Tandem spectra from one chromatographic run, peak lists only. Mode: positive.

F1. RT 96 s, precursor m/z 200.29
(55.99,45),(56.11,12),(73.01,13),(80.13,11),(81.11,12),(84.13,14),(91.04,10),(97.06,26),(98.16,36),(108.15,27),
(109.14,13),(112.19,12),(115.09,100),(116.09,13),(118.08,11),(126.18,41),(132.10,37),(136.08,39),(138.19,15),(140.21,39),
(158.24,46),(159.12,28),(182.26,34),(200.29,21),(200.32,29),(200.33,14),(200.34,46),(200.40,10)

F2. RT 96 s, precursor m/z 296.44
(85.04,1),(85.11,1),(88.13,24),(97.12,2),(107.19,2),(127.16,1),(132.21,3),(151.23,3),(160.23,3),(173.55,5),
(178.26,7),(194.31,7),(195.14,1),(218.33,2),(223.16,1),(233.16,2),(236.36,15),(238.34,13),(251.18,5),(254.39,3),
(296.40,5),(296.44,100),(296.48,38),(296.52,5)

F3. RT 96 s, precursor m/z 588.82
(164.23,6),(173.54,17),(210.28,8),(222.30,69),(223.30,9),(224.31,62),(225.32,8),(233.32,7),(235.34,8),(238.34,32),
(279.37,5),(281.39,5),(347.49,33),(348.49,5),(429.58,5),(460.63,7),(488.65,25),(489.66,8),(502.68,8),(503.69,3),
(520.71,57),(521.71,23),(534.74,4),(552.77,28),(553.77,14),(570.80,5),(588.82,100),(588.88,3)

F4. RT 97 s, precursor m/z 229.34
(60.10,22),(81.15,11),(82.15,18),(83.13,50),(84.13,59),(95.18,13),(98.16,26),(110.17,33),(111.15,67),(114.08,4),
(126.18,40),(128.20,74),(133.23,16),(152.22,21),(169.22,5),(169.26,17),(170.25,100),(188.10,5),(229.35,16)

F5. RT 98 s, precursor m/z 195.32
(73.01,46),(89.15,24),(90.15,20),(91.04,32),(107.18,1),(109.07,6),(109.21,1),(110.21,2),(114.08,100),(132.10,60),
(133.22,3),(134.22,8),(136.21,2),(136.25,1),(150.11,1),(150.13,2),(150.24,1),(152.25,1),(155.14,9),(164.23,2),
(173.17,1),(173.54,1),(178.26,2),(178.29,1),(178.30,1)

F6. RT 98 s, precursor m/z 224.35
(57.00,6),(58.12,5),(60.14,3),(73.01,10),(79.13,6),(91.04,6),(91.14,3),(93.16,17),(95.14,2),(110.21,4),
(114.08,100),(119.17,2),(121.18,8),(132.11,52),(133.09,2),(142.10,35),(155.14,7),(156.13,7),(160.13,57),(165.22,12),
(178.13,5),(178.16,2),(183.17,5),(201.17,4),(206.36,2),(224.31,3),(224.35,42),(224.39,46)

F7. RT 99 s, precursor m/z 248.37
(85.04,2),(92.88,1),(98.16,2),(111.15,2),(141.19,1),(173.54,3),(173.55,3),(180.28,12),(180.32,2),(184.07,1),
(185.15,2),(193.02,1),(197.13,2),(202.32,2),(204.30,2),(207.12,2),(216.30,3),(225.15,6),(230.31,2),(230.35,7),
(230.38,3),(248.34,2),(248.35,2),(248.37,80),(248.41,100)

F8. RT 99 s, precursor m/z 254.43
(58.12,76),(69.14,22),(81.15,30),(84.16,27),(85.04,15),(93.16,19),(95.18,22),(128.23,20),(130.19,29),(133.03,26),
(135.21,23),(146.84,13),(146.85,15),(146.85,14),(158.24,35),(159.22,79),(176.27,100),(195.29,27),(195.31,19),(195.33,19),
(196.29,20),(208.25,60),(209.27,19),(237.75,14),(238.29,66)

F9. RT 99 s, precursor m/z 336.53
(83.13,4),(84.13,3),(85.11,4),(87.13,3),(99.14,5),(111.15,3),(127.17,2),(139.18,4),(144.24,8),(154.20,2),
(155.19,5),(160.26,6),(162.27,100),(163.28,5),(169.22,3),(173.55,4),(253.08,2),(295.36,2),(304.48,28),(319.41,3),
(319.45,8),(336.48,20),(336.51,46),(336.54,65)

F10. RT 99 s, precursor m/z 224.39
(57.00,8),(58.12,4),(60.14,2),(73.01,6),(79.13,5),(91.04,5),(91.14,3),(93.16,16),(95.14,2),(98.07,9),
(110.21,4),(114.08,100),(119.06,2),(121.18,7),(132.11,18),(138.10,2),(142.10,52),(155.14,2),(156.13,4),(160.13,22),
(165.22,10),(173.54,2),(178.13,2),(201.17,3),(206.36,2),(224.31,3),(224.35,39),(224.39,43)

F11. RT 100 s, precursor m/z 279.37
(57.13,2),(69.10,2),(119.20,2),(127.17,2),(139.18,1),(149.17,18),(172.09,4),(173.54,4),(173.55,2),(175.17,1),
(201.25,2),(201.30,2),(216.13,2),(216.15,2),(217.35,2),(219.27,36),(219.33,2),(229.32,3),(233.36,2),(234.15,4),
(243.35,3),(247.28,3),(261.38,10),(262.37,2),(279.37,100),(279.41,47),(279.45,14),(279.48,3)

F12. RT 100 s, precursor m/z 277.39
(111.15,4),(116.08,4),(155.09,5),(164.05,7),(173.12,8),(173.54,8),(173.55,4),(174.04,8),(192.07,9),(196.12,6),
(196.16,5),(203.32,5),(214.13,9),(214.15,8),(214.18,4),(214.19,8),(216.30,7),(218.33,4),(231.34,66),(233.36,4),
(236.10,6),(254.13,9),(259.36,52),(260.39,6),(277.36,4),(277.39,100),(277.43,65),(277.47,8)

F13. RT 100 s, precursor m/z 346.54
(69.10,6),(83.13,15),(112.19,10),(124.87,5),(136.21,11),(146.85,8),(146.85,6),(161.94,5),(172.27,8),(173.55,8),
(178.26,11),(212.35,19),(225.00,6),(238.34,9),(254.13,11),(287.45,17),(288.43,18),(314.48,13),(346.47,10),(346.49,10),
(346.51,45),(346.54,100),(346.60,17)

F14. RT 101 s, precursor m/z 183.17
(57.00,13),(67.12,3),(73.01,21),(81.15,3),(91.04,12),(95.18,4),(105.17,2),(109.07,2),(109.17,3),(114.08,100),
(119.06,2),(119.09,7),(123.20,7),(124.20,3),(132.11,53),(137.09,2),(137.23,2),(142.10,11),(142.12,2),(151.23,2),
(152.22,2),(155.14,6),(160.13,18),(165.25,2),(183.20,6),(183.28,3),(183.29,11),(183.33,3)

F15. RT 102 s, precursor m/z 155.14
(67.12,6),(68.00,1),(71.12,3),(73.01,81),(73.15,3),(81.15,4),(91.04,67),(95.11,3),(95.14,7),(95.18,2),
(97.11,3),(99.14,2),(109.07,8),(109.17,2),(109.21,3),(114.08,100),(114.20,13),(125.13,14),(127.20,3),(132.10,24),
(155.14,2),(155.17,14),(155.19,3),(155.21,2),(155.22,3),(155.24,2),(155.27,2),(155.31,4)

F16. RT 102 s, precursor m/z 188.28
(55.07,2),(55.11,14),(56.11,9),(60.10,29),(63.96,2),(69.10,8),(80.01,2),(82.15,24),(83.13,100),(84.13,93),
(85.11,4),(86.15,23),(98.16,14),(110.17,32),(111.15,80),(112.91,1),(119.15,2),(126.18,41),(128.20,100),(146.85,3),
(146.85,2),(146.86,2),(147.18,2),(152.22,14),(170.25,68),(188.28,12),(188.29,9)

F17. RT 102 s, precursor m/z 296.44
(80.13,3),(85.04,1),(88.13,23),(151.22,4),(160.23,3),(176.27,3),(178.26,7),(194.31,6),(195.14,2),(208.25,1),
(218.33,3),(223.16,1),(233.16,3),(236.36,11),(238.29,1),(238.34,15),(251.19,7),(254.39,3),(255.33,3),(296.40,3),
(296.44,100),(296.48,39),(296.52,5)

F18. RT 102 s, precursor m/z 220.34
(60.10,8),(62.89,1),(83.13,15),(84.13,17),(86.15,5),(110.17,7),(111.15,17),(115.09,3),(126.18,9),(128.20,18),
(136.20,11),(170.25,30),(188.28,7),(188.29,8),(210.97,1),(220.31,12),(220.33,8),(220.35,100),(220.39,15)

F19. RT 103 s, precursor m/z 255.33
(58.12,11),(95.18,3),(125.18,3),(130.19,10),(133.03,2),(133.18,6),(144.19,6),(146.20,6),(147.21,7),(158.24,20),
(159.23,44),(160.23,9),(173.12,2),(173.54,4),(176.27,46),(208.25,28),(237.27,3),(237.30,10),(238.29,35),(255.30,5),
(255.33,24),(255.39,20),(255.42,100)

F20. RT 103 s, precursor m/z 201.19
(57.00,6),(57.09,5),(67.12,5),(73.01,5),(79.13,6),(81.15,14),(93.16,6),(95.18,16),(105.17,7),(114.08,23),
(115.06,5),(116.09,45),(119.20,7),(123.20,22),(132.10,100),(133.09,5),(137.23,5),(142.10,6),(150.13,20),(151.22,14),
(156.13,7),(160.13,32),(178.13,6),(178.16,8),(201.27,10),(201.30,5),(201.32,8),(201.35,9)

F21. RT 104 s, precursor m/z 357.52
(99.14,3),(138.19,3),(145.89,2),(173.54,7),(250.36,3),(251.35,5),(265.38,3),(282.40,9),(283.41,8),(297.44,10),
(310.42,12),(311.43,10),(322.41,3),(334.18,3),(340.44,4),(342.48,7),(357.46,4),(357.52,100)

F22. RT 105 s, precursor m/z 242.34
(57.00,2),(73.01,2),(114.08,4),(116.09,52),(122.22,4),(132.11,97),(134.12,6),(150.13,19),(150.24,4),(160.13,100),
(164.27,3),(168.30,4),(173.55,5),(178.16,26),(182.30,7),(196.33,3),(201.19,2),(201.27,20),(202.12,2),(220.17,2),
(224.35,3),(224.39,4),(242.32,4),(242.34,23),(242.36,6),(242.38,20),(242.39,5),(242.42,31)

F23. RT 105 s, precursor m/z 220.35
(60.10,4),(69.10,1),(83.13,8),(84.13,9),(85.11,1),(110.17,3),(111.15,8),(115.09,2),(126.18,6),(128.20,13),
(133.22,3),(136.20,3),(138.12,1),(146.85,1),(170.25,17),(173.12,1),(188.28,3),(188.29,5),(220.32,6),(220.33,3),
(220.35,100),(220.39,14)

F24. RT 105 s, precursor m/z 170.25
(55.07,3),(55.11,23),(55.99,10),(56.11,8),(60.10,18),(69.10,5),(75.10,3),(82.15,28),(83.13,100),(84.13,86),
(86.15,23),(93.13,2),(98.16,13),(110.17,31),(111.15,2),(111.15,58),(115.09,32),(126.18,16),(128.20,72),(129.08,14),
(138.12,2),(147.11,7),(147.13,2),(152.22,9),(170.15,1),(170.25,13),(170.26,16),(170.29,7)

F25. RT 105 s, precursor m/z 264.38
(127.16,2),(131.15,1),(154.20,1),(155.09,1),(158.20,1),(173.12,1),(185.27,3),(196.29,3),(200.31,4),(203.30,8),
(204.30,3),(218.33,16),(220.35,4),(228.33,6),(232.35,3),(246.36,44),(246.39,4),(247.35,3),(264.35,4),(264.38,100),
(264.42,65),(264.46,18)

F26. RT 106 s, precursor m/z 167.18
(55.07,4),(57.02,8),(57.09,6),(79.13,4),(80.13,5),(84.92,1),(85.04,100),(91.14,4),(93.16,7),(103.07,24),
(107.17,9),(107.19,9),(109.17,5),(121.10,12),(121.22,4),(126.11,4),(129.94,1),(135.19,22),(139.21,7),(144.14,5),
(149.17,3),(149.24,6),(167.24,9),(167.25,23),(167.27,7),(167.28,6)

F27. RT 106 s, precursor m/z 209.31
(59.11,41),(77.14,12),(85.04,85),(86.05,11),(87.13,98),(89.15,40),(93.16,11),(103.07,16),(103.14,100),(103.18,22),
(121.10,9),(124.10,23),(126.11,9),(127.10,9),(135.21,15),(144.14,9),(149.24,29),(163.26,27),(168.13,6),(173.54,16),
(186.17,5),(209.27,5),(209.30,23),(209.31,12),(209.32,39),(209.34,68),(209.36,26),(209.38,13)

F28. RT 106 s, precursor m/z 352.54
(74.13,73),(85.11,9),(88.16,8),(98.16,16),(112.19,8),(118.20,100),(130.22,9),(132.23,9),(142.23,12),(146.85,7),
(146.86,6),(160.26,39),(174.28,30),(320.49,12),(335.46,25),(352.49,16),(352.52,75),(352.54,20),(352.56,38)

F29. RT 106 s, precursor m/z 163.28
(55.07,7),(55.11,9),(59.11,16),(67.12,16),(89.15,10),(91.14,30),(93.16,11),(94.16,30),(105.17,15),(109.21,9),
(118.18,54),(119.20,25),(123.20,15),(129.86,5),(130.19,24),(136.21,100),(137.23,32),(148.22,33)

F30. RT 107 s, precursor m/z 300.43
(70.13,3),(124.16,2),(126.18,2),(127.20,3),(156.97,1),(162.25,3),(164.05,1),(173.11,1),(173.55,3),(179.30,13),
(192.07,3),(202.82,1),(209.16,1),(214.18,2),(226.37,19),(227.12,2),(240.40,5),(246.39,6),(254.13,2),(264.42,7),
(270.75,1),(282.40,20),(300.40,3),(300.43,100),(300.46,6),(300.48,26),(300.51,10)

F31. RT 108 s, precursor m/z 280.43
(85.04,3),(113.17,3),(136.21,4),(150.18,2),(171.08,1),(172.09,5),(173.54,6),(189.11,1),(194.12,5),(202.25,1),
(206.32,3),(212.15,2),(216.12,8),(217.17,3),(219.27,2),(220.28,6),(220.35,3),(221.31,3),(245.37,16),(248.37,3),
(262.37,3),(262.40,6),(263.40,9),(280.37,20),(280.39,17),(280.43,100),(280.47,53),(280.50,3)

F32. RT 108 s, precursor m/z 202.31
(55.07,11),(70.10,4),(83.13,26),(98.16,100),(99.14,30),(100.17,13),(110.17,23),(111.15,22),(124.20,14),(128.20,15),
(132.11,5),(133.11,4),(140.21,69),(142.23,33),(150.13,3),(170.21,5),(184.28,17),(188.20,3),(202.29,14),(202.31,21),
(202.32,12),(202.34,16),(202.38,12)

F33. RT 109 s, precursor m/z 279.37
(81.11,1),(95.14,2),(116.19,4),(136.21,6),(149.17,14),(172.09,3),(173.54,4),(201.25,2),(205.30,2),(215.33,2),
(216.13,2),(216.15,2),(217.35,3),(219.27,39),(220.28,1),(229.32,2),(234.15,4),(243.35,3),(247.35,2),(261.38,8),
(262.33,1),(262.37,2),(279.32,1),(279.37,100),(279.41,30),(279.45,7),(279.48,5)

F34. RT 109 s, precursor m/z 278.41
(58.12,3),(69.10,2),(111.15,4),(116.19,4),(149.17,4),(163.25,8),(170.10,2),(173.12,4),(173.54,7),(196.12,2),
(196.29,4),(201.24,6),(214.13,3),(214.15,3),(214.18,2),(214.19,2),(216.35,3),(218.33,4),(219.27,23),(238.14,2),
(246.36,6),(246.38,5),(260.39,7),(261.38,5),(278.38,7),(278.41,100),(278.45,84),(278.49,11)

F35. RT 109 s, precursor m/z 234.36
(70.10,5),(74.13,9),(100.17,8),(108.07,3),(110.17,8),(114.08,7),(118.20,8),(125.18,5),(128.20,14),(142.23,12),
(146.84,2),(146.85,2),(160.26,15),(170.25,9),(171.08,18),(184.28,6),(188.29,21),(189.11,16),(194.12,57),(202.31,13),
(212.14,2),(212.15,12),(216.32,6),(234.34,74),(234.38,100),(234.42,7)

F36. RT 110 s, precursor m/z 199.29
(55.07,14),(55.11,22),(55.99,40),(67.12,18),(74.17,100),(81.15,18),(83.17,19),(93.16,41),(97.10,19),(97.16,17),
(100.17,29),(107.10,20),(107.19,17),(115.09,93),(125.13,62),(130.11,14),(135.21,17),(136.08,25),(139.21,50),(154.11,14),
(158.16,25),(159.12,16),(167.24,30),(167.26,72),(173.54,21),(177.15,21),(199.34,23),(199.38,45)

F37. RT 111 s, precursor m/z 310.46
(59.11,1),(81.11,1),(127.16,1),(135.18,2),(136.21,2),(142.00,1),(161.26,3),(173.54,4),(190.24,1),(198.76,1),
(209.32,2),(214.89,1),(236.35,2),(250.35,1),(260.37,2),(278.40,7),(292.44,1),(293.40,4),(310.44,2),(310.46,100),
(310.47,15),(310.51,23),(310.54,3)

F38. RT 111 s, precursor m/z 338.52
(74.13,15),(85.11,7),(87.13,21),(98.16,11),(127.16,5),(130.22,45),(142.23,8),(146.23,15),(146.84,5),(146.85,4),
(160.26,14),(233.16,4),(288.43,11),(306.46,71),(321.43,20),(321.46,9),(338.46,13),(338.50,47),(338.51,22),(338.53,100),
(338.57,21)

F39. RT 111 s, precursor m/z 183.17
(57.00,12),(67.12,2),(73.01,23),(81.15,3),(91.04,11),(95.14,2),(95.18,5),(99.14,2),(105.17,2),(109.07,2),
(109.17,3),(114.08,100),(119.09,8),(123.20,9),(132.11,58),(137.09,3),(137.23,2),(142.10,13),(142.12,2),(151.23,2),
(155.14,6),(160.13,20),(165.25,2),(183.17,2),(183.25,2),(183.28,2),(183.29,4),(183.33,3)

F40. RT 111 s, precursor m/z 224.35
(57.00,8),(58.12,4),(60.14,3),(73.01,6),(79.13,5),(91.04,4),(91.14,4),(93.16,19),(98.07,9),(114.08,100),
(119.17,2),(121.18,6),(132.10,17),(133.09,2),(138.10,2),(142.10,49),(156.13,3),(157.14,2),(160.13,21),(164.27,2),
(165.22,11),(178.13,2),(183.17,2),(201.17,3),(224.31,4),(224.35,34),(224.39,29),(224.42,2)

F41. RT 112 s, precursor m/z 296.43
(69.10,13),(71.12,7),(81.11,12),(85.11,7),(97.12,59),(99.14,14),(103.14,5),(109.14,16),(117.17,7),(127.16,50),
(129.18,6),(141.19,7),(145.19,6),(169.22,6),(173.54,5),(187.25,100),(195.14,5),(219.30,26),(229.30,5),(233.16,8),
(247.33,11),(251.19,17),(279.41,5),(296.40,11),(296.43,28),(296.44,35),(296.48,98),(296.52,13)

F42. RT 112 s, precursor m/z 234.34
(64.09,1),(70.10,2),(74.13,4),(104.14,1),(108.07,3),(114.08,4),(128.20,7),(142.23,6),(160.26,7),(170.25,4),
(171.08,10),(173.54,4),(184.28,4),(188.29,30),(189.11,10),(190.31,4),(194.12,32),(202.31,7),(206.32,4),(212.15,8),
(216.32,5),(234.34,80),(234.38,100),(234.40,4),(234.42,6)

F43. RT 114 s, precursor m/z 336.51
(87.98,2),(89.15,6),(99.14,4),(100.14,2),(111.15,4),(173.54,13),(180.92,2),(182.17,2),(208.34,8),(238.85,2),
(239.39,7),(275.41,4),(277.33,3),(277.39,4),(291.42,4),(318.48,5),(319.44,14),(336.44,5),(336.48,24),(336.49,4),
(336.51,100),(336.55,18)

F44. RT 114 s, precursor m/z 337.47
(74.13,13),(85.11,9),(87.13,18),(98.16,13),(103.98,5),(128.20,11),(130.22,27),(139.18,5),(144.06,4),(146.23,36),
(146.84,10),(146.85,7),(146.86,5),(160.26,12),(173.54,8),(233.16,9),(288.43,11),(306.46,60),(319.45,23),(319.48,8),
(337.44,10),(337.47,85),(337.51,100),(337.55,10)

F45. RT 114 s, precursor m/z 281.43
(74.10,1),(173.54,2),(178.26,1),(205.30,1),(212.15,1),(221.31,2),(221.35,2),(235.19,1),(236.36,1),(237.36,1),
(245.37,46),(246.38,1),(263.36,1),(263.40,24),(264.38,2),(281.34,1),(281.39,5),(281.43,100),(281.47,2),(281.47,2)

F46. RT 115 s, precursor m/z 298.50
(80.13,6),(83.17,7),(95.18,8),(126.18,28),(127.16,15),(137.23,10),(155.19,3),(157.21,3),(168.27,27),(173.54,11),
(178.30,7),(186.30,53),(213.29,10),(229.17,5),(280.43,7),(280.47,35),(298.42,6),(298.44,11),(298.46,51),(298.50,100)

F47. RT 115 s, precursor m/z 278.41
(85.11,1),(127.16,1),(149.17,1),(155.09,1),(162.25,1),(173.12,1),(196.16,1),(201.25,1),(214.13,1),(214.15,1),
(214.19,1),(219.27,4),(278.06,1),(278.38,1),(278.41,16),(278.45,100),(278.49,2)

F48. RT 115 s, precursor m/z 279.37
(70.13,2),(85.04,1),(85.11,1),(97.12,1),(116.19,5),(127.16,2),(136.21,6),(149.17,19),(172.09,5),(201.25,9),
(201.30,2),(205.34,2),(215.33,3),(216.13,6),(216.15,1),(217.35,4),(219.27,34),(233.36,6),(234.01,1),(234.15,2),
(243.35,6),(247.35,2),(261.35,2),(261.38,12),(279.37,100),(279.41,46),(279.45,62),(279.48,4)

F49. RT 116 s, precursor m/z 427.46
(71.16,2),(85.19,2),(101.16,2),(111.15,2),(129.18,2),(173.54,3),(197.25,1),(212.27,2),(213.30,2),(241.36,3),
(244.32,3),(269.38,40),(270.38,4),(271.40,19),(272.40,3),(285.39,4),(299.42,5),(300.43,3),(393.47,1),(412.42,1),
(427.46,100),(427.49,1)

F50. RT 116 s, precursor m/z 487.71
(85.11,6),(95.99,4),(100.87,5),(111.15,6),(127.16,8),(129.18,6),(156.21,5),(172.82,5),(173.55,32),(196.29,6),
(222.30,15),(224.31,12),(232.11,5),(238.34,10),(327.58,20),(361.50,6),(389.51,6),(401.53,6),(407.50,9),(419.56,18),
(420.57,8),(451.62,31),(453.55,12),(453.59,8),(455.65,8),(467.82,5),(487.67,9),(487.71,100)

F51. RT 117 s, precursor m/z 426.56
(146.84,1),(154.20,2),(197.25,1),(212.27,6),(213.30,6),(223.33,4),(237.32,4),(239.34,5),(241.36,6),(244.32,6),
(251.35,3),(253.37,4),(257.33,5),(269.38,100),(271.40,44),(283.41,5),(285.39,7),(299.42,14),(300.43,6),(409.52,4),
(412.42,3),(423.29,1)

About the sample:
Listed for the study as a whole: Synechococcus, environmental samples
Instrument: Orbitrap ID-X
Method: Orbitrap ID-X, positive mode, MS2
Extract: PPL solid-phase extraction
Project: DOM Interlab-LCMS 2021 - lab13
